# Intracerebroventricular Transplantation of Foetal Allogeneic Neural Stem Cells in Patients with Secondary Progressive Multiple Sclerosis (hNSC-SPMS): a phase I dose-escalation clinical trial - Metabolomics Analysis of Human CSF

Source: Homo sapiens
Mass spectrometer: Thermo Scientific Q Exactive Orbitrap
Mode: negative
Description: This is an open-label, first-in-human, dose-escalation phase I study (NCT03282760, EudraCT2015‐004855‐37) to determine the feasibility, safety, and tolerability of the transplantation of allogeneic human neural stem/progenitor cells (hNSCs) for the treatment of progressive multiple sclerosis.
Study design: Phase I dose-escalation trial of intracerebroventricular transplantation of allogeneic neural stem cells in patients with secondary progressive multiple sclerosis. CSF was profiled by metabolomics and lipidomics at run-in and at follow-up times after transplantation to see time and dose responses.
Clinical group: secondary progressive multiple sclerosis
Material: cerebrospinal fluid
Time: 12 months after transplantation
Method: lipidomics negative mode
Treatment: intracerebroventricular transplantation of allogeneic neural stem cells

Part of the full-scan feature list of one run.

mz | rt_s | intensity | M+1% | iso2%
600.1092 | 149 | 7.3e4 | - | -
259.1188 | 149 | 6.5e4 | - | -
166.0466 | 149 | 4.4e4 | - | -
170.1177 | 149 | 8.2e4 | - | -
451.0236 | 149 | 5.1e4 | - | -
192.9805 | 149 | 4.8e4 | - | -
377.0389 | 149 | 4.2e4 | - | -
148.0757 | 150 | 8.3e4 | - | -
211.1087 | 150 | 6.1e4 | - | -
180.1018 | 150 | 3.3e4 | - | -
525.0596 | 151 | 1.2e5 | 45 | -
613.0759 | 151 | 1.1e5 | - | -
302.0057 | 151 | 9.6e4 | - | -
614.0765 | 151 | 7.8e4 | - | -
604.0869 | 151 | 5.6e4 | - | -
573.0897 | 151 | 5.0e4 | - | -
525.0409 | 151 | 4.9e4 | - | -
261.0417 | 151 | 9.0e4 | - | -
493.0689 | 151 | 7.3e4 | - | -
407.0856 | 151 | 1.2e5 | - | -
580.3612 | 151 | 8.6e4 | - | -
359.0122 | 152 | 1.1e5 | - | -
243.0355 | 152 | 7.9e4 | - | -
849.2199 | 153 | 1.2e5 | - | -
242.0384 | 153 | 1.2e5 | - | -
355.9985 | 153 | 1.1e5 | - | -
906.2286 | 153 | 1.1e5 | - | -
242.1756 | 153 | 1.0e5 | - | -
526.1100 | 155 | 1.2e5 | - | -
526.1355 | 155 | 1.2e5 | - | -
707.0763 | 155 | 1.1e5 | - | -
372.0527 | 155 | 9.9e4 | - | -
407.2651 | 155 | 9.8e4 | - | -
203.0289 | 155 | 6.7e4 | - | -
171.1017 | 155 | 5.7e4 | - | -
433.0286 | 155 | 1.1e5 | - | -
271.0129 | 155 | 8.5e4 | - | -
224.6715 | 155 | 7.6e4 | - | -
167.0436 | 156 | 1.2e5 | - | -
673.1502 | 156 | 1.1e5 | - | -
253.2169 | 156 | 1.0e5 | - | -
168.0400 | 156 | 8.4e4 | - | -
227.0039 | 157 | 1.2e5 | - | -
910.1876 | 158 | 1.2e5 | 55 | -
236.9918 | 158 | 9.4e4 | - | -
358.9933 | 158 | 6.1e4 | - | -
151.0866 | 158 | 4.7e4 | - | -
403.3062 | 158 | 1.0e5 | - | -
506.0502 | 158 | 9.1e4 | - | -
209.1286 | 158 | 6.6e4 | - | -
148.8192 | 158 | 3.1e4 | - | -
657.1577 | 159 | 1.1e5 | - | -
641.5720 | 159 | 9.2e4 | - | -
511.1166 | 159 | 8.6e4 | - | -
851.2193 | 159 | 8.1e4 | - | -
748.1462 | 159 | 7.4e4 | - | -
170.1177 | 159 | 6.9e4 | - | -
909.1872 | 160 | 8.5e4 | - | -
493.0690 | 160 | 7.2e4 | - | -
261.0418 | 160 | 6.9e4 | - | -
659.0263 | 160 | 1.2e5 | 67 | -
613.0754 | 160 | 1.1e5 | 55 | -
822.1661 | 160 | 9.6e4 | - | -
579.0688 | 160 | 1.2e5 | - | -
656.1237 | 160 | 9.5e4 | - | -
759.0425 | 160 | 7.6e4 | - | -
305.1975 | 160 | 4.2e4 | - | -
226.9869 | 160 | 3.9e4 | - | -
333.1383 | 161 | 1.3e5 | - | -
531.0467 | 161 | 1.2e5 | - | -
150.0661 | 161 | 6.8e4 | - | -
893.1562 | 162 | 1.2e5 | - | -
463.3283 | 162 | 1.0e5 | - | -
699.0761 | 162 | 9.1e4 | - | -
274.9719 | 163 | 1.2e5 | - | -
596.1550 | 163 | 8.5e4 | - | -
306.9609 | 163 | 6.6e4 | - | -
157.0972 | 163 | 5.3e4 | - | -
313.6567 | 164 | 1.3e5 | - | -
430.0176 | 164 | 1.2e5 | - | -
217.0388 | 164 | 9.3e4 | - | -
159.9477 | 164 | 4.8e4 | - | -
163.0605 | 164 | 4.6e4 | - | -
429.0196 | 166 | 1.1e5 | - | -
583.1382 | 166 | 1.0e5 | - | -
179.9043 | 166 | 9.1e4 | - | -
222.1242 | 166 | 6.4e4 | - | -
747.1689 | 167 | 1.3e5 | - | -
418.9599 | 167 | 1.2e5 | - | -
371.1208 | 167 | 1.0e5 | - | -
297.5810 | 167 | 8.6e4 | - | -
137.0263 | 167 | 3.1e4 | - | -
1064.1831 | 168 | 1.1e5 | - | -
316.0576 | 168 | 1.0e5 | - | -
375.2751 | 169 | 1.3e5 | - | -
965.1957 | 169 | 8.3e4 | - | -
436.2063 | 169 | 8.1e4 | - | -
613.5417 | 170 | 8.7e4 | - | -
159.9746 | 170 | 7.6e4 | - | -
312.4991 | 170 | 6.9e4 | - | -
202.9868 | 170 | 6.7e4 | - | -
526.1338 | 171 | 1.3e5 | - | -
985.2040 | 171 | 1.1e5 | - | -
148.8182 | 171 | 5.3e4 | - | -
179.0556 | 171 | 1.2e5 | - | -
146.9648 | 171 | 9.2e4 | - | -
149.1981 | 171 | 5.5e4 | - | -
654.0885 | 172 | 1.3e5 | - | -
711.0726 | 172 | 1.2e5 | - | -
185.1539 | 173 | 9.2e4 | - | -
226.9865 | 174 | 1.2e5 | - | -
507.0316 | 174 | 1.2e5 | - | -
242.1757 | 174 | 9.2e4 | - | -
1072.2769 | 174 | 9.4e4 | - | -
167.0434 | 175 | 1.1e5 | - | -
491.3586 | 175 | 1.1e5 | - | -
316.0575 | 175 | 9.5e4 | - | -
164.8184 | 175 | 9.1e4 | - | -
755.1318 | 175 | 1.2e5 | - | -
1000.2566 | 175 | 9.7e4 | - | -
168.0399 | 175 | 6.6e4 | - | -
805.1590 | 177 | 8.5e4 | - | -
232.9242 | 177 | 7.4e4 | - | -
659.0267 | 178 | 1.3e5 | - | -
449.0793 | 178 | 1.1e5 | - | -
163.0868 | 178 | 4.6e4 | - | -
339.3263 | 178 | 4.6e4 | - | -
884.1114 | 178 | 3.8e4 | - | -
193.0976 | 178 | 3.7e4 | - | -
533.1552 | 179 | 1.2e5 | - | -
306.9612 | 179 | 4.8e4 | - | -
201.9359 | 179 | 3.8e4 | - | -
657.0687 | 179 | 3.6e4 | - | -
698.1668 | 179 | 3.3e4 | - | -
139.0864 | 179 | 2.9e4 | - | -
822.1640 | 179 | 1.3e5 | 56 | 48
823.1154 | 179 | 1.2e5 | 58 | -
425.2770 | 179 | 7.9e4 | - | -
358.0140 | 179 | 6.2e4 | - | -
641.0140 | 179 | 5.4e4 | - | -
287.9945 | 179 | 5.2e4 | - | -
286.1664 | 179 | 4.4e4 | - | -
228.2049 | 179 | 3.2e4 | - | -
822.1182 | 180 | 1.2e5 | - | -
403.3064 | 180 | 1.0e5 | - | -
393.2776 | 180 | 8.0e4 | - | -
178.0978 | 180 | 6.0e4 | - | -
148.0758 | 180 | 5.9e4 | - | -
376.0430 | 180 | 4.8e4 | - | -
248.1404 | 180 | 3.8e4 | - | -
351.2520 | 180 | 3.7e4 | - | -
641.1067 | 180 | 7.2e4 | - | -
895.2046 | 180 | 6.5e4 | - | -
598.0794 | 180 | 5.7e4 | - | -
807.1018 | 180 | 4.8e4 | - | -
192.1136 | 180 | 3.8e4 | - | -
226.1444 | 180 | 3.3e4 | - | -
180.1022 | 180 | 3.2e4 | - | -
895.4043 | 181 | 4.6e4 | - | -
713.0543 | 181 | 4.0e4 | - | -
407.0320 | 181 | 3.3e4 | - | -
150.0663 | 181 | 7.4e4 | - | -
389.0582 | 181 | 7.3e4 | - | -
571.1117 | 181 | 7.1e4 | - | -
693.1234 | 181 | 6.7e4 | 65 | -
223.1449 | 181 | 6.6e4 | - | -
710.1654 | 181 | 6.2e4 | - | -
209.1290 | 181 | 5.8e4 | - | -
1208.2474 | 181 | 4.4e4 | - | -
157.0608 | 181 | 4.1e4 | - | -
176.0822 | 181 | 3.0e4 | - | -
380.0005 | 181 | 2.7e4 | - | -
511.0623 | 182 | 1.1e5 | - | -
539.0930 | 182 | 1.0e5 | 57 | -
305.9638 | 182 | 9.8e4 | - | -
479.0723 | 182 | 9.5e4 | - | -
453.0374 | 182 | 9.2e4 | - | -
703.1433 | 182 | 8.6e4 | - | -
1149.2743 | 182 | 8.4e4 | 64 | -
589.0699 | 182 | 8.1e4 | 44 | -
524.3302 | 182 | 8.1e4 | - | -
1147.2778 | 182 | 6.6e4 | 92 | -
519.8560 | 182 | 6.6e4 | - | -
699.1489 | 182 | 6.2e4 | - | -
414.9973 | 182 | 4.9e4 | - | -
656.0675 | 182 | 4.8e4 | - | -
317.0186 | 182 | 4.7e4 | - | -
221.1292 | 182 | 4.5e4 | - | -
563.1302 | 182 | 4.0e4 | - | -
505.1062 | 182 | 3.8e4 | - | -
224.1403 | 182 | 3.5e4 | - | -
207.0872 | 182 | 3.0e4 | - | -
165.2610 | 183 | 1.3e5 | - | -
403.0925 | 183 | 1.2e5 | - | -
167.0438 | 183 | 1.1e5 | - | -
657.1392 | 183 | 7.9e4 | 54 | 55
164.8177 | 183 | 7.6e4 | - | -
149.1980 | 183 | 7.2e4 | - | -
239.4447 | 183 | 5.1e4 | - | -
164.8205 | 183 | 4.4e4 | - | -
313.6567 | 183 | 4.1e4 | - | -
148.8180 | 183 | 4.0e4 | - | -
615.1604 | 183 | 3.7e4 | - | -
825.1118 | 183 | 2.9e4 | - | -
1357.2766 | 183 | 5.0e4 | - | -
168.0363 | 183 | 4.8e4 | - | -
210.0660 | 183 | 4.8e4 | - | -
1207.2513 | 183 | 4.5e4 | - | -
236.1402 | 183 | 3.8e4 | - | -
438.8236 | 183 | 3.2e4 | - | -
214.1445 | 183 | 2.8e4 | - | -
353.3427 | 183 | 2.6e4 | - | -
1345.2062 | 184 | 9.7e4 | 73 | 50
491.9979 | 184 | 8.8e4 | - | -
831.0827 | 184 | 7.0e4 | 61 | 62
717.1052 | 184 | 6.0e4 | 58 | -
1343.2079 | 184 | 5.8e4 | 98 | -
584.0487 | 184 | 5.4e4 | - | -
492.9957 | 184 | 4.8e4 | - | -
753.1032 | 185 | 5.5e4 | 61 | 51
724.1462 | 185 | 3.7e4 | - | -
297.2799 | 185 | 3.7e4 | - | -
390.2949 | 185 | 2.6e4 | - | -
508.0492 | 186 | 3.3e4 | - | -
269.1511 | 186 | 5.3e4 | - | -
449.0613 | 186 | 4.4e4 | - | -
970.2237 | 186 | 3.3e4 | - | -
411.3483 | 186 | 2.6e4 | - | -
284.1620 | 186 | 2.1e4 | - | -
716.1255 | 187 | 1.6e4 | - | -
202.0980 | 187 | 1.5e4 | - | -
205.0976 | 187 | 1.6e4 | - | -
449.0984 | 187 | 1.9e4 | - | -
667.1419 | 188 | 1.2e5 | 61 | -
826.1462 | 188 | 4.5e4 | - | -
715.1254 | 188 | 2.3e4 | - | -
834.1911 | 188 | 7.4e4 | 67 | 46
721.1267 | 188 | 4.5e4 | 63 | 91
327.0943 | 188 | 3.9e4 | - | -
646.1313 | 188 | 1.6e4 | - | -
271.2282 | 188 | 1.4e4 | - | -
833.1906 | 189 | 8.2e4 | - | -
815.1803 | 189 | 4.8e4 | 61 | 42
626.1495 | 189 | 4.7e4 | 58 | -
387.0614 | 189 | 3.4e4 | - | -
817.2129 | 189 | 3.1e4 | 73 | -
869.1677 | 189 | 2.4e4 | - | -
728.1091 | 189 | 2.0e4 | - | -
899.1860 | 189 | 2.0e4 | - | -
835.1315 | 189 | 1.7e4 | - | -
161.0710 | 189 | 1.6e4 | - | -
168.0657 | 189 | 1.4e4 | - | -
654.0882 | 189 | 7.9e4 | 66 | -
445.3536 | 189 | 7.0e4 | - | -
625.1492 | 189 | 6.4e4 | - | -
655.1599 | 189 | 3.2e4 | - | -
871.1655 | 189 | 2.8e4 | - | -
953.1237 | 189 | 2.4e4 | - | -
842.2240 | 189 | 2.2e4 | - | -
661.1256 | 189 | 1.8e4 | - | -
168.0363 | 189 | 1.7e4 | - | -
220.1090 | 189 | 1.7e4 | - | -
279.1717 | 189 | 1.6e4 | - | -
825.1129 | 189 | 1.2e4 | - | -
669.1746 | 189 | 4.5e4 | 66 | -
859.0915 | 189 | 3.7e4 | - | -
656.1589 | 189 | 2.9e4 | - | -
688.1454 | 189 | 2.4e4 | - | -
227.0288 | 189 | 1.9e4 | - | -
841.2241 | 189 | 1.6e4 | - | -
206.9962 | 189 | 1.3e4 | - | -
789.6138 | 189 | 1.3e4 | - | -
579.0704 | 190 | 9.7e4 | 51 | 30
915.6006 | 190 | 3.1e4 | 78 | -
861.0901 | 190 | 1.6e4 | - | -
763.1486 | 190 | 3.6e4 | - | -
762.1514 | 190 | 3.4e4 | - | -
827.1415 | 190 | 2.7e4 | - | -
239.1402 | 190 | 2.2e4 | - | -
262.1561 | 190 | 1.9e4 | - | -
797.1267 | 191 | 8.0e4 | 62 | 68
761.1503 | 191 | 4.0e4 | - | -
955.1232 | 191 | 2.7e4 | - | -
460.0823 | 191 | 2.5e4 | - | -
238.6726 | 191 | 2.4e4 | - | -
161.0447 | 191 | 2.2e4 | - | -
824.1465 | 191 | 7.9e4 | - | -
825.1461 | 191 | 6.8e4 | - | -
222.6832 | 191 | 5.6e4 | - | -
727.1086 | 191 | 2.5e4 | - | -
1042.2436 | 191 | 1.8e4 | - | -
425.3638 | 192 | 3.5e4 | - | -
954.1236 | 192 | 2.5e4 | - | -
381.3739 | 192 | 1.5e4 | - | -
789.1459 | 192 | 6.2e4 | - | -
223.1200 | 192 | 1.5e4 | - | -
231.1431 | 192 | 1.2e4 | - | -
209.0928 | 192 | 1.1e4 | - | -
790.1445 | 193 | 5.7e4 | 73 | 43
669.1423 | 193 | 1.7e4 | - | -
205.0977 | 193 | 1.5e4 | - | -
204.1139 | 193 | 2.0e4 | - | -
473.2185 | 193 | 1.4e4 | - | -
188.0824 | 193 | 1.4e4 | - | -
858.0948 | 194 | 3.4e4 | - | -
325.3114 | 194 | 2.8e4 | - | -
248.1406 | 194 | 2.7e4 | - | -
886.1126 | 194 | 2.3e4 | - | -
656.0888 | 194 | 2.2e4 | - | -
233.1294 | 194 | 1.5e4 | - | -
243.9531 | 194 | 1.4e4 | - | -
196.0974 | 194 | 1.3e4 | - | -
830.1699 | 194 | 1.3e4 | - | -
713.0534 | 194 | 3.5e4 | 70 | -
860.0911 | 194 | 2.2e4 | - | -
439.3792 | 194 | 2.2e4 | - | -
200.1287 | 194 | 1.6e4 | - | -
877.2163 | 195 | 7.5e4 | 87 | 74
780.1172 | 195 | 7.4e4 | - | -
179.0557 | 195 | 7.1e4 | - | -
781.1151 | 195 | 7.1e4 | 66 | -
867.1877 | 195 | 7.0e4 | 64 | 93
208.1087 | 195 | 2.2e4 | - | -
711.4486 | 195 | 2.2e4 | - | -
207.0874 | 195 | 1.6e4 | - | -
175.0870 | 195 | 1.5e4 | - | -
125.0707 | 195 | 1.5e4 | - | -
237.1243 | 195 | 1.5e4 | - | -
220.1091 | 195 | 1.5e4 | - | -
196.1086 | 195 | 1.3e4 | - | -
956.1548 | 195 | 7.2e4 | 84 | 84
875.1455 | 195 | 3.6e4 | 71 | 57
929.1331 | 196 | 2.9e4 | - | -
127.0501 | 196 | 1.6e4 | - | -
316.9791 | 196 | 1.4e4 | - | -
218.9988 | 196 | 1.2e4 | - | -
931.1323 | 196 | 2.8e4 | 74 | 45
250.1561 | 196 | 2.3e4 | - | -
234.1249 | 196 | 1.6e4 | - | -
210.1244 | 196 | 1.8e4 | - | -
317.9769 | 196 | 1.5e4 | - | -
210.1131 | 197 | 2.3e4 | - | -
930.1342 | 197 | 1.8e4 | - | -
198.0766 | 197 | 1.5e4 | - | -
479.3740 | 197 | 1.4e4 | - | -
779.1168 | 197 | 8.8e4 | - | -
827.1745 | 197 | 3.4e4 | 79 | 82
171.1131 | 197 | 3.3e4 | - | -
960.1505 | 197 | 1.3e4 | - | -
783.1131 | 198 | 3.0e4 | - | -
453.3952 | 198 | 1.7e4 | - | -
335.9752 | 198 | 1.7e4 | - | -
279.1718 | 198 | 1.6e4 | - | -
227.1400 | 198 | 1.6e4 | - | -
253.1558 | 198 | 1.3e4 | - | -
272.1507 | 198 | 1.2e4 | - | -
339.3270 | 198 | 6.1e4 | 24 | -
365.0321 | 198 | 2.6e4 | - | -
425.0405 | 198 | 2.1e4 | - | -
392.9657 | 198 | 1.8e4 | - | -
270.1464 | 198 | 1.8e4 | - | -
400.9989 | 198 | 1.7e4 | - | -
245.1508 | 198 | 1.5e4 | - | -
729.1788 | 199 | 9.5e4 | - | -
731.1770 | 199 | 5.2e4 | 65 | -
360.0173 | 199 | 3.5e4 | - | -
378.9843 | 199 | 2.1e4 | - | -
161.0711 | 199 | 1.6e4 | - | -
968.2271 | 199 | 6.1e4 | 80 | 79
345.0343 | 199 | 4.4e4 | - | -
269.0133 | 199 | 4.0e4 | - | -
376.9879 | 199 | 3.4e4 | - | -
953.2323 | 199 | 3.2e4 | - | -
943.2047 | 199 | 2.7e4 | 78 | 42
941.2062 | 199 | 2.6e4 | - | -
952.2355 | 199 | 2.5e4 | - | -
271.9409 | 199 | 2.4e4 | - | -
951.2356 | 199 | 2.3e4 | - | -
768.2074 | 199 | 1.9e4 | - | -
330.0235 | 199 | 1.6e4 | - | -
211.9189 | 199 | 1.5e4 | - | -
205.0978 | 199 | 1.4e4 | - | -
543.1203 | 199 | 1.1e4 | - | -
223.3746 | 199 | 4.1e4 | - | -
615.1612 | 199 | 1.8e4 | - | -
1025.1634 | 199 | 1.6e4 | - | -
331.0194 | 199 | 1.5e4 | - | -
196.0974 | 199 | 1.4e4 | - | -
240.1607 | 199 | 1.3e4 | - | -
761.5831 | 200 | 6.7e4 | 44 | -
179.0819 | 200 | 2.5e4 | - | -
669.1420 | 200 | 1.2e4 | - | -
299.0065 | 200 | 6.0e4 | - | -
653.1439 | 200 | 2.9e4 | 61 | -
563.1300 | 200 | 2.9e4 | 38 | -
767.2060 | 200 | 2.4e4 | - | -
191.0820 | 200 | 1.6e4 | - | -
967.1961 | 200 | 1.5e4 | - | -
127.0865 | 200 | 1.5e4 | - | -
164.0708 | 200 | 1.4e4 | - | -
